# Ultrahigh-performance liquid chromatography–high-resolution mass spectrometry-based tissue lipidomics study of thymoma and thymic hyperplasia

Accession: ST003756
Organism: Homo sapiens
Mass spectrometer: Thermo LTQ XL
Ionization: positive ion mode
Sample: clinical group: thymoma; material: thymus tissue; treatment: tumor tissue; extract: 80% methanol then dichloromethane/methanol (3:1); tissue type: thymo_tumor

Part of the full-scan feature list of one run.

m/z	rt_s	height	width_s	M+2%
584.472	64	2.9e4	6	-
399.394	64	1.6e4	6	-
645.464	64	1.4e4	5	-
540.445	65	3.4e4	6	-
496.419	65	3.3e4	7	-
340.394	65	3.1e4	6	-
549.570	65	2.5e4	5	-
113.107	65	1.7e4	25	-
653.653	65	1.2e4	5	-
832.560	65	1.1e4	4	-
623.451	65	1.1e4	5	-
511.519	66	9.3e4	3	-
433.375	66	1.4e4	5	-
457.349	66	1.2e4	6	-
480.403	66	1.0e4	7	-
378.347	67	1.3e4	6	-
330.246	68	1.1e5	6	-
326.306	68	9.6e4	6	-
411.394	68	8.8e4	6	-
356.388	68	3.3e4	6	-
452.393	68	3.0e4	9	-
551.586	68	2.6e4	5	-
273.291	68	2.6e4	7	-
372.347	68	1.8e4	6	-
342.300	68	1.8e4	8	-
546.352	68	1.5e4	9	-
382.331	68	1.5e4	16	-
270.310	68	1.1e4	6	-
425.409	69	1.6e4	6	-
282.285	70	8.7e4	11	-
327.337	70	8.1e4	8	-
1047.734	70	5.6e4	5	18
147.077	70	3.4e4	5	-
398.435	70	2.7e4	8	-
550.386	70	2.0e4	8	-
631.524	70	1.6e4	10	-
937.754	70	1.1e4	7	-
408.368	71	5.1e4	7	-
564.579	71	3.0e4	8	-
200.148	71	2.2e4	5	-
133.097	71	1.9e4	9	-
539.551	71	1.5e4	9	-
856.306	71	1.3e4	8	-
354.409	71	1.3e4	17	-
413.323	71	1.3e4	8	-
366.300	71	1.3e4	7	-
506.356	71	1.1e4	7	-
200.144	71	1.1e4	8	-
1005.686	72	3.6e4	8	-
564.541	72	3.5e4	5	-
723.158	72	2.6e4	5	-
352.393	72	2.5e4	7	-
863.804	72	1.8e4	5	-
140.890	72	1.8e4	8	-
452.312	72	1.6e4	11	-
912.796	72	1.6e4	7	-
273.494	72	1.3e4	11	-
715.172	72	1.3e4	6	-
647.502	73	4.0e4	7	-
563.581	73	3.8e4	9	-
623.529	73	3.6e4	8	-
439.425	73	3.1e4	7	-
863.793	73	2.7e4	6	-
665.575	73	2.6e4	9	-
398.362	73	2.2e4	7	-
563.588	73	1.9e4	9	-
429.344	73	1.7e4	8	-
582.523	73	1.3e4	8	-
918.745	73	1.2e4	8	-
244.191	74	3.6e4	7	-
200.150	74	2.5e4	13	-
288.287	74	1.3e4	6	-
928.772	74	1.3e4	9	-
230.248	74	1.1e4	4	-
727.601	75	1.1e5	6	9
688.368	75	6.6e4	7	-
228.196	75	4.6e4	10	-
198.280	75	3.6e4	4	-
412.378	75	3.0e4	9	-
963.639	75	2.6e4	7	-
408.308	75	2.4e4	6	-
538.443	75	2.0e4	6	-
282.255	75	1.7e4	8	-
508.338	75	1.7e4	6	-
534.436	75	1.7e4	5	-
458.304	75	1.6e4	15	-
729.578	75	1.6e4	4	-
282.307	75	1.6e4	8	-
1014.595	75	1.5e4	5	-
469.387	75	1.5e4	8	-
800.589	75	1.4e4	13	-
913.797	75	1.2e4	7	-
241.032	75	1.1e4	48	-
364.342	75	8.0e4	6	-
283.277	75	1.9e4	11	-
491.339	75	1.3e4	6	-
432.346	75	1.1e4	5	-
370.277	76	7.9e4	5	-
282.273	76	5.7e4	4	-
453.441	76	4.4e4	5	-
563.531	76	4.4e4	5	-
366.231	76	3.8e4	14	-
589.565	76	3.1e4	7	-
508.375	76	2.2e4	11	-
482.337	76	1.1e4	10	-
546.437	77	9.3e4	8	-
296.295	77	5.9e4	9	-
308.295	77	2.7e4	11	-
320.316	77	2.1e4	7	-
333.290	77	2.0e4	7	-
472.356	78	1.1e4	18	-
474.312	80	1.9e4	8	-
791.558	80	1.2e4	6	-
468.335	80	1.1e4	9	-
334.310	81	1.9e4	11	-
510.391	82	5.5e4	9	-
408.383	82	3.5e4	9	-
286.253	82	2.4e4	9	-
426.466	82	2.3e4	9	-
467.456	83	8.3e4	8	-
747.532	83	1.9e4	9	-
316.309	84	3.4e4	13	-
725.519	84	1.5e4	10	-
769.546	84	1.4e4	7	-
344.298	85	2.0e4	8	-
456.404	86	3.2e4	9	-
703.506	87	2.4e4	9	-
130.159	88	2.2e4	16	-
264.066	88	1.5e4	14	-
162.113	89	8.0e4	15	-
716.400	89	4.5e4	9	11
681.494	89	3.5e4	7	-
744.432	90	2.9e4	7	-
368.425	90	2.5e4	10	-
324.326	91	3.4e4	11	-
659.481	91	2.7e4	9	-
328.321	92	3.1e4	8	-
637.467	93	3.3e4	7	-
439.425	93	2.9e4	8	-
615.455	93	2.1e4	9	-
382.440	93	1.1e4	22	-
621.629	94	1.2e4	5	-
447.325	94	1.1e4	13	-
358.278	95	8.4e4	7	-
593.442	95	1.5e4	13	-
344.262	96	9.9e4	9	3
647.644	98	2.9e4	19	12
105.042	98	2.8e4	9	-
615.579	98	1.5e4	8	-
593.942	98	1.2e4	8	-
116.070	99	1.2e5	7	-
301.322	99	8.5e4	10	-
306.277	99	3.3e4	7	-
641.595	99	2.5e4	10	-
348.266	99	1.3e4	10	-
286.311	100	2.6e4	13	-
284.290	100	1.4e4	12	-
394.262	100	1.7e4	16	-
310.302	100	1.4e4	10	-
552.401	100	1.0e4	11	-
310.318	101	1.9e4	8	-
310.305	101	1.4e4	13	-
340.394	101	1.4e4	10	-
571.428	101	1.2e4	13	-
116.070	102	1.1e5	15	-
413.266	102	2.0e4	11	-
312.317	102	2.0e4	13	-
198.281	102	1.3e4	6	-
619.600	102	1.1e4	8	-
549.415	103	1.2e4	9	-
310.320	103	1.1e4	14	-
288.269	104	8.9e4	9	-
645.628	104	3.1e4	11	-
336.326	105	1.1e5	10	-
298.311	105	8.9e4	11	-
510.354	105	2.3e4	9	-
536.370	105	1.1e4	10	-
436.342	106	2.4e4	56	-
681.596	107	1.3e4	9	-
336.313	108	7.0e4	9	-
300.272	113	1.1e4	9	-
368.425	114	2.4e4	12	-
473.317	120	1.5e4	10	-
490.345	121	8.8e4	10	3
934.642	121	8.3e4	12	14
104.107	122	1.0e5	14	-
130.159	122	2.9e4	45	-
116.070	123	8.6e4	128	-
103.123	124	3.4e4	44	-
962.671	124	1.3e4	13	24
114.066	127	8.0e4	18	-
436.414	127	1.6e4	12	-
171.149	129	6.6e4	55	-
167.013	130	1.2e5	62	-
495.488	131	2.2e4	12	-
340.358	133	5.3e4	12	-
184.074	136	1.2e5	32	-
121.122	136	8.1e4	11	-
371.400	139	1.6e4	9	-
112.087	140	9.5e4	5	-
104.107	145	7.6e4	52	-
516.425	149	1.7e4	12	-
352.358	150	3.6e4	11	-
238.144	150	2.0e4	179	-
125.986	151	4.6e4	151	-
488.394	151	2.2e4	9	-
151.035	151	2.0e4	39	-
186.044	152	1.1e5	240	-
410.472	152	1.3e4	15	-
114.066	155	8.2e4	43	-
372.293	155	3.5e4	12	-
366.323	155	2.8e4	10	-
475.357	155	1.7e4	14	-
340.321	156	4.7e4	11	-
189.103	157	7.4e4	19	-
647.644	157	2.1e4	15	-
384.337	157	1.1e4	28	-
697.657	158	1.4e4	11	-
422.294	158	1.4e4	13	-
312.327	159	9.0e4	15	-
360.324	159	3.9e4	11	-
122.096	160	2.1e4	98	-
398.345	162	5.6e4	10	-
121.122	165	9.3e4	43	-
884.542	165	1.6e4	17	-
142.026	167	3.5e4	145	-
485.475	169	3.5e4	20	-
560.503	170	3.9e4	12	6
383.400	171	1.7e4	20	-
670.469	175	1.2e5	14	-
114.066	177	7.2e4	7	-
354.374	178	1.1e5	16	-
115.123	178	4.0e4	125	-
112.087	179	4.1e4	62	-
493.349	182	1.3e4	14	-
184.074	187	1.2e5	31	-
304.300	190	3.5e4	155	-
536.503	191	3.3e4	28	-
647.511	193	1.3e4	14	-
125.107	195	2.6e4	165	-
118.086	197	1.2e5	6	-
184.170	197	1.8e4	207	-
673.527	202	2.0e4	17	-
184.074	204	1.2e5	74	-
114.066	205	7.6e4	28	-
214.090	205	1.1e4	104	-
167.013	206	1.1e5	94	-
104.107	207	5.0e4	80	-
139.123	207	1.7e4	54	-
556.529	207	1.5e4	15	-
121.122	216	9.3e4	15	-
836.543	216	2.0e4	35	-
111.091	217	5.8e4	156	-
177.034	218	1.2e5	128	-
157.134	218	1.1e4	35	-
171.149	219	6.9e4	108	-
368.389	219	4.0e4	24	-
187.126	221	1.3e4	110	-
384.336	222	1.1e4	9	-
121.122	225	9.7e4	9	-
442.354	226	1.2e5	13	-
448.390	231	1.6e4	14	-
556.530	234	1.1e5	12	3
121.122	234	1.1e5	7	-
457.436	234	3.2e4	94	-
367.336	234	1.8e4	11	-
812.542	235	1.2e4	16	-
886.558	238	1.5e4	15	-
118.086	240	1.2e5	9	-
174.160	240	9.2e4	202	-
436.342	240	4.0e4	103	-
661.527	240	1.6e4	16	-
418.404	242	3.0e4	10	-
384.335	242	1.1e4	27	-
121.122	243	1.2e5	5	-
358.368	244	2.8e4	126	-
138.055	245	4.9e4	231	-
368.353	247	1.0e5	12	-
924.559	247	2.8e4	13	19
118.086	248	1.2e5	3	-
382.405	248	1.0e5	12	-
512.491	250	2.3e4	8	-
788.543	252	3.0e4	18	12
198.278	252	1.1e4	37	-
719.570	253	8.9e4	17	9
171.149	254	7.3e4	64	-
111.091	256	4.7e4	72	-
878.568	256	1.2e4	13	-
462.147	260	1.2e5	14	11
512.486	260	1.1e4	8	-
118.086	261	1.3e5	21	-
512.491	261	1.3e4	6	-
431.411	262	3.2e4	83	-
900.558	263	2.0e4	13	-
429.374	264	1.6e4	13	-
116.143	266	4.1e4	139	-
717.553	266	2.8e4	12	-
521.381	269	4.6e4	11	-
537.355	269	3.4e4	10	-
778.538	271	4.3e4	13	-
384.335	271	1.5e4	29	-
839.561	275	1.9e4	21	-
429.419	275	1.3e4	36	-
838.559	278	4.6e4	23	-
675.526	278	2.8e4	13	-
429.395	278	1.4e4	32	-
332.331	279	1.7e4	21	-
132.102	280	1.2e5	14	-
697.524	280	1.1e4	15	-
675.517	282	2.2e4	10	-
675.569	282	2.0e4	16	-
675.577	282	1.6e4	15	-
384.337	282	1.5e4	47	-
678.507	284	5.5e4	12	-
396.420	286	1.1e5	13	3
679.509	287	1.7e4	13	-
701.532	287	1.7e4	5	-
723.540	288	1.1e4	17	-
701.534	289	1.9e4	23	-
701.584	290	2.2e4	15	-
812.522	292	1.3e4	12	-
771.522	292	1.1e4	15	-
767.686	293	2.0e4	24	-
701.526	293	1.7e4	7	-
584.561	294	1.5e4	10	-
103.111	295	3.4e4	119	-
100.064	297	1.3e4	8	-
675.676	299	1.9e4	21	-
768.690	299	1.3e4	19	-
726.530	300	5.8e4	6	-
1170.747	300	2.3e4	6	24
427.389	300	1.3e4	106	-
926.574	301	2.8e4	6	11
705.552	301	1.5e4	14	-
720.573	301	1.2e4	13	-
273.254	301	1.1e4	14	-
174.160	302	8.0e4	14	-
113.107	303	5.1e4	146	-
840.589	303	1.9e4	10	-
198.277	303	1.7e4	7	-
780.590	303	1.6e4	13	-
114.091	303	1.4e4	15	-
783.574	303	1.2e4	12	-
774.565	304	7.2e4	9	11
379.355	304	5.2e4	5	-
594.485	304	3.0e4	17	-
727.574	304	2.6e4	13	-
734.569	304	2.6e4	12	-
719.569	304	2.4e4	14	-
780.581	304	1.9e4	9	-
728.522	304	1.8e4	11	-
742.538	304	1.7e4	10	-
790.576	304	1.6e4	7	-
336.326	305	1.6e4	22	-
412.378	305	1.9e4	54	-
880.584	305	1.4e4	11	-
356.352	305	1.3e4	31	-
762.507	305	1.1e4	32	-
540.498	305	1.1e4	13	-
355.368	306	2.2e4	17	-
808.512	307	2.9e4	13	-
198.277	307	2.2e4	5	-
231.971	307	1.7e4	14	-
771.524	307	1.2e4	11	-
790.560	308	9.5e4	15	-
250.956	308	7.4e4	15	-
102.091	308	5.3e4	163	-
170.066	308	5.2e4	35	-
806.605	308	3.2e4	3	-
384.339	308	3.1e4	6	-
112.087	308	2.8e4	17	-
384.360	308	2.6e4	27	-
814.558	308	2.4e4	27	-
431.351	308	2.0e4	14	-
478.461	308	1.9e4	14	-
730.518	308	1.9e4	16	-
251.144	308	1.6e4	24	-
265.009	308	1.5e4	17	-
370.257	308	1.3e4	9	-
694.522	308	1.3e4	8	-
428.388	309	2.4e4	15	-
386.378	309	2.0e4	11	-
148.060	309	1.4e4	9	-
274.018	309	1.2e4	14	-
287.074	309	1.1e4	17	-
792.554	310	1.2e5	15	-
105.042	310	9.1e4	13	-
434.324	310	2.3e4	17	-
259.966	310	2.2e4	14	-
416.365	310	1.8e4	16	-
267.983	310	1.7e4	16	-
223.149	310	1.4e4	17	-
338.328	310	1.2e4	10	-
273.494	310	1.1e4	8	-
731.564	310	1.1e4	9	-
806.545	311	7.3e4	15	8
806.606	311	6.0e4	4	-
384.356	311	3.1e4	14	-
756.533	311	3.1e4	9	-
815.561	311	1.5e4	12	-
